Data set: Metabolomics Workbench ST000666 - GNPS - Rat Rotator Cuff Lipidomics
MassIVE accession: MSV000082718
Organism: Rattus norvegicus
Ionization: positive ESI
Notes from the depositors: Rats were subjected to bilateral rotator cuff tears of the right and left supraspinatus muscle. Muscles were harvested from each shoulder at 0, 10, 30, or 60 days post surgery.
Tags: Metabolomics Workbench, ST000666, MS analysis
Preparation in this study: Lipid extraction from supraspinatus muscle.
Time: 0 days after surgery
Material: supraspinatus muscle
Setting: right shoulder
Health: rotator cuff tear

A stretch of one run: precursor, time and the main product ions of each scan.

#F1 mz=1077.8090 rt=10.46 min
 ProductMz         RA
=====================
   195.035         63
   905.756        100
   908.762          2
   932.775          3
   976.831          9
   990.730         59
  1077.803         52

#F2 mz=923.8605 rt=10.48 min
 ProductMz         RA
=====================
   263.238          2
   599.503         34
   601.518         47
   603.535          4
   615.534         49
   617.550        100
   627.535          2
   897.791         15
   914.816         50

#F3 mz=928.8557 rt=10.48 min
 ProductMz         RA
=====================
   577.517         10
   578.521         28
   579.524         23
   599.501         16
   600.506         22
   601.512         30
   602.521         14
   603.528         21
   604.537         23
   605.540         22
   617.550         16
   626.521         13
   627.529         27
   628.537         39
   629.544         56
   630.553         46
   631.557         57
   654.553         19
   655.556         24
   911.796        100
   914.811         13
   923.747         30

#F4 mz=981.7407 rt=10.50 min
 ProductMz         RA
=====================
   311.237          3
   603.536         14
   605.550         85
   623.506          3
   639.490          3
   649.519         25
   651.535         22
   653.548          4
   677.551          3
   933.794         12
   950.820        100

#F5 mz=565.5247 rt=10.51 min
 ProductMz         RA
=====================
   195.035         22
   310.996          4
   329.007         12
   353.043          2
   369.351         15
   371.054        100
   565.518         13

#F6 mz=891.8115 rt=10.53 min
 ProductMz         RA
=====================
    59.064         10
   239.237          2
   247.243          1
   265.254          3
   339.289          2
   575.505          4
   577.519         59
   579.531          3
   591.526          2
   592.530          2
   593.541          1
   603.533         42
   604.527          1
   605.550          1
   891.811        100

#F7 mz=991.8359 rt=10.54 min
 ProductMz         RA
=====================
   577.522          3
   603.532         43
   605.554         11
   617.553          6
   619.572          6
   625.514          4
   631.571          6
   649.515          3
   651.534         35
   653.550         34
   655.565         22
   655.608          3
   679.573          3
   881.748          5
   882.760         39
   909.772          4
   931.723          4
   935.807         27
   947.808          3
   952.825        100
   964.777         15
   964.839         37

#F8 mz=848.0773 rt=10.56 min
 ProductMz         RA
=====================
   239.240          2
   550.772          3
   551.502         51
   552.505        100
   573.485          3
   618.015          2
   829.577          3
   829.726         80
   829.822          2

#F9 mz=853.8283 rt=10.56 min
 ProductMz         RA
=====================
   550.488          2
   551.502         26
   552.505         61
   553.510         46
   554.512         33
   577.516         11
   578.522         49
   579.526        100
   580.528         82
   581.536          2
   607.556          2
   829.727         31
   836.758          2
   847.755          2

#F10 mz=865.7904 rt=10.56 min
 ProductMz         RA
=====================
   537.525          2
   551.502          6
   552.507         14
   553.505         20
   554.512         11
   565.514          2
   566.524          3
   577.516          9
   578.522         27
   579.524         40
   580.529         35
   591.530          3
   592.535          5
   829.727          5
   852.805          2
   853.795         76
   865.785        100

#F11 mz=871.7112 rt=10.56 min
 ProductMz         RA
=====================
   264.269          3
   552.508          5
   553.510          6
   554.511          5
   565.518          2
   566.523          5
   577.520          8
   578.523         12
   579.524         12
   580.531         10
   583.526          3
   591.534          4
   592.537          7
   603.531          2
   609.540          3
   615.620          2
   853.794         31
   865.786        100
   871.712         27

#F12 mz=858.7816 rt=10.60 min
 ProductMz         RA
=====================
   369.349         39
   561.524          6
   579.491          3
   579.531        100
   599.501          2
   690.613          5
   841.773          2
   858.776         14

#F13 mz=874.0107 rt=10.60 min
 ProductMz         RA
=====================
   369.352         25
   561.526         14
   575.500          5
   576.507         11
   579.531        100
   599.501          9
   600.502          2
   600.527          3
   601.510          8
   690.639          5
   841.742          2
   841.775          5
   856.734          3
   858.733          6
   858.762         12
   858.804          7
   858.907          4

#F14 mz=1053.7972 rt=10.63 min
 ProductMz         RA
=====================
   195.035         38
   907.772          3
   908.774        100
   933.777          3
   978.848         19
   993.749         53
   993.848         11
  1053.797         24

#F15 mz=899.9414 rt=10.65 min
 ProductMz         RA
=====================
   265.254          3
   575.502         22
   577.520         12
   589.518         19
   591.534        100
   593.550         29
   600.505          4
   601.519          4
   602.522          7
   603.534         63
   605.548          5
   617.551         32
   619.561          2
   882.765          3
   890.803         13

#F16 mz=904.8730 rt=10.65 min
 ProductMz         RA
=====================
   263.237          3
   264.241          2
   265.251          2
   575.502          4
   576.508          4
   577.512          4
   591.534          4
   601.519         26
   602.522         79
   603.527        100
   604.537         90
   605.541        100
   606.554         64
   607.556         66
   630.554          5
   631.559          7
   869.787          4
   887.799         28
   899.791          8
   901.962          6

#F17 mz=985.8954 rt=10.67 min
 ProductMz         RA
=====================
   599.502          3
   601.520          5
   603.531          2
   627.531          2
   629.552          7
   631.563         11
   928.831          2
   969.789          3
   969.859        100

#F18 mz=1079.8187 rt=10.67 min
 ProductMz         RA
=====================
   195.035         22
   601.519          2
   603.533          2
   629.548          3
   631.563          5
   969.857         60
   985.739          6
   985.819        100
  1079.810         16

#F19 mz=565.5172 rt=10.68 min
 ProductMz         RA
=====================
   195.035         32
   268.950          4
   310.997          6
   329.007         15
   353.041          2
   371.054        100
   565.519         94

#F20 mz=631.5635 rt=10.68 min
 ProductMz         RA
=====================
   195.035          7
   268.952          1
   310.995          2
   329.007          5
   353.043          1
   371.052         34
   565.080          3
   565.518         44
   631.563        100

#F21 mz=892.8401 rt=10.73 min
 ProductMz         RA
=====================
   239.236          3
   265.253          4
   551.502          7
   576.507          3
   577.518         95
   579.533         84
   590.517          4
   591.526          5
   592.536          3
   593.542          6
   594.553          4
   595.557          5
   604.534          5
   605.549        100
   618.552          2
   619.558          4

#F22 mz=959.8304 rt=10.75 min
 ProductMz         RA
=====================
   577.517         11
   579.533          9
   605.546         10
   607.560          4
   655.558          5
   656.561          4
   675.537          4
   899.743          4
   921.784         61
   940.833          4
   947.804        100
   956.772          6
   957.761          8
   957.853         93

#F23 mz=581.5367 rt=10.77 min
 ProductMz         RA
=====================
    57.072          1
    71.085          1
   268.273          1
   281.276          1
   369.350         18
   537.264          2
   537.336          1
   537.485          1
   537.520         15
   561.472          2
   561.523         31
   579.722          1
   581.539        100

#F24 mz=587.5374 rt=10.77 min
 ProductMz         RA
=====================
   369.348          7
   537.521         10
   561.406          2
   561.523         18
   580.546          3
   581.541        100
   587.538         39

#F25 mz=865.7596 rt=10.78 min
 ProductMz         RA
=====================
   561.520         10
   563.537         20
   565.557          3
   575.504          2
   581.539          4
   587.539         12
   589.566          2
   601.516          5
   843.779          5
   857.755        100
   860.793         27
   865.760         32

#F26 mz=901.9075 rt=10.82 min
 ProductMz         RA
=====================
   590.551          3
   599.502          2
   600.506          3
   601.517          8
   602.520         15
   603.534         14
   604.537         12
   605.549          7
   607.571          4
   870.804          3
   883.775         69
   884.782          4
   887.752        100

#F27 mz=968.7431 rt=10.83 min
 ProductMz         RA
=====================
   592.539          3
   603.531         15
   604.536         31
   606.562          2
   618.556          5
   619.563         27
   620.568         48
   632.568          3
   671.597          3
   883.772          5
   909.788         41
   910.781          4
   919.849        100
   951.836          3
   968.751         11

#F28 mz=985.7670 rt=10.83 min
 ProductMz         RA
=====================
   597.486          3
   599.499          4
   603.533         13
   604.536         24
   605.543          3
   618.557          3
   619.568         22
   620.566         42
   632.568          4
   647.608          4
   653.553          3
   669.592          4
   671.587          5
   883.770         10
   909.783         42
   910.794          7
   910.830          3
   919.849        100
   951.844          5
   968.757         24
   968.863         74
   968.950          3

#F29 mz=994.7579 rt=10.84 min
 ProductMz         RA
=====================
   603.533          6
   604.538          4
   619.565          5
   620.565          7
   687.618          3
   873.776          3
   883.770          4
   909.789        100
   910.792          2
   919.851         25
   936.810          6
   951.840          3
   968.748          4
   968.864         23
   977.855          2
   985.797         77
   994.766         99

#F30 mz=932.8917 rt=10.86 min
 ProductMz         RA
=====================
   577.510          6
   601.519         14
   602.522         44
   603.529         71
   604.538         56
   605.542         59
   606.550         17
   607.557         14
   608.565          7
   629.550         13
   630.553         52
   631.559         81
   632.569         67
   633.575        100
   634.584         68
   635.589         81
   658.585          7
   659.590         10
   907.765         13
   907.844         97
   915.828         35
   929.901          8

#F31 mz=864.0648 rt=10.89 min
 ProductMz         RA
=====================
   562.529          2
   563.540        100
   564.543         59
   565.555          2
   566.559          5
   577.518          7
   578.519         16
   589.556         29
   590.559         67
   604.539          5
   846.798         20

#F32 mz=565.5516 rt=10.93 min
 ProductMz         RA
=====================
    57.075          1
    71.088          1
   195.035         12
   268.950          1
   310.997          2
   329.007          6
   353.044          1
   371.054         37
   563.773          1
   565.553        100

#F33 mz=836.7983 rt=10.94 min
 ProductMz         RA
=====================
   184.073          4
   339.290         39
   371.056         10
   392.292         20
   448.997          3
   535.513          2
   537.524         43
   549.487          3
   551.502          7
   563.538        100
   565.553         56
   577.519         12
   591.571          3
   643.023          2
   651.535          4
   730.418          3
   730.575         70
   730.787          2
   819.022          2
   819.783         15
   836.804         62

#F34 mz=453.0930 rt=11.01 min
 ProductMz         RA
=====================
   217.018         30
   259.064        100
   453.090         14

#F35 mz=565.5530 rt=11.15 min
 ProductMz         RA
=====================
   147.117          2
   161.132          3
   175.150          2
   195.035          8
   215.180          3
   229.195          2
   243.211          2
   257.225          2
   259.242          2
   287.275          2
   310.996          1
   329.007          4
   369.352         71
   371.054         22
   565.554        100

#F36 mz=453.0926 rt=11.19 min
 ProductMz         RA
=====================
   217.017         34
   259.065        100
   453.093         22

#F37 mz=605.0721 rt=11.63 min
 ProductMz         RA
=====================
   217.017        100
   411.046         88
   429.044          3
   587.054          5
   605.069         13

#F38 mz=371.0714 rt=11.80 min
 ProductMz         RA
=====================
   116.968         11
   184.855          5
   195.035        100
   268.950         10
   295.001          2
   310.996         14
   329.007         30
   353.044          7
   355.069          3

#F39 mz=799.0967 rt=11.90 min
 ProductMz         RA
=====================
   217.018         52
   393.035          3
   411.046        100
   587.056         10
   605.074         38
   781.081          4
   799.104         17

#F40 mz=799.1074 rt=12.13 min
 ProductMz         RA
=====================
   217.017         55
   393.036          3
   411.046        100
   587.056         11
   605.073         37
   781.082          4
   799.101         18

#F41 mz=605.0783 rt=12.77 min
 ProductMz         RA
=====================
   217.018        100
   354.978          3
   411.046         94
   429.045          4
   436.981          3
   518.982          2
   587.052          8

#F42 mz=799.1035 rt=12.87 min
 ProductMz         RA
=====================
   217.018         57
   393.036          3
   411.046        100
   587.055         14
   605.074         34
   781.083          6
   799.103         15

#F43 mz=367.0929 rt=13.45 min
 ProductMz         RA
=====================
    59.063         69
   195.035          3
   309.040        100
   340.084          8
   367.093         53
